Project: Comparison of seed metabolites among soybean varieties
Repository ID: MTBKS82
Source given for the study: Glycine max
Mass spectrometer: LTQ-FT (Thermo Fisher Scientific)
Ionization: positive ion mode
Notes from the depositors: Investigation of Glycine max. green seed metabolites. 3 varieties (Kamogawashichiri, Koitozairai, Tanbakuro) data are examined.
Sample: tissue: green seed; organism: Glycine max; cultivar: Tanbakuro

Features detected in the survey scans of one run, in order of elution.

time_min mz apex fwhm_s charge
42.64 756.594 8.6e2 25 -
42.68 1123.710 2.7e3 122 -
42.68 1132.833 1.2e3 25 -
42.68 685.516 7.8e2 30 -
42.72 378.015 2.4e3 12 -
42.72 449.266 8.9e2 30 -
42.72 390.279 7.0e2 27 -
42.76 551.854 1.9e3 87 -
42.76 738.521 1.7e3 54 -
42.76 780.644 1.4e3 38 -
42.76 1124.511 9.9e2 37 -
42.81 1146.755 2.6e3 35 -
42.81 736.416 2.4e3 70 -
42.81 376.053 1.6e3 22 -
42.81 1118.856 1.6e3 51 -
42.81 737.442 1.5e3 75 -
42.81 736.568 1.5e3 61 -
42.81 1123.766 1.3e3 39 -
42.81 1101.833 1.2e3 55 -
42.84 368.237 1.6e3 32 -
42.84 775.518 1.3e3 36 -
42.88 781.540 1.2e3 19 -
42.88 609.242 1.0e3 134 -
42.92 737.534 2.4e3 73 -
42.92 1133.710 1.7e3 89 -
42.92 1101.642 1.5e3 39 -
42.92 378.050 8.4e2 38 -
42.96 1119.695 3.7e3 24 -
42.96 368.242 2.8e3 80 -
42.96 308.001 1.4e3 29 -
42.96 694.452 1.1e3 14 -
43.00 737.459 2.8e3 75 -
43.00 368.237 1.9e3 34 -
43.00 721.445 1.2e3 19 -
43.00 559.855 9.5e2 16 -
43.00 610.261 8.5e2 14 -
43.00 726.506 8.4e2 14 -
43.04 378.030 2.2e3 41 -
43.04 368.250 1.3e3 51 -
43.04 377.032 1.2e3 50 -
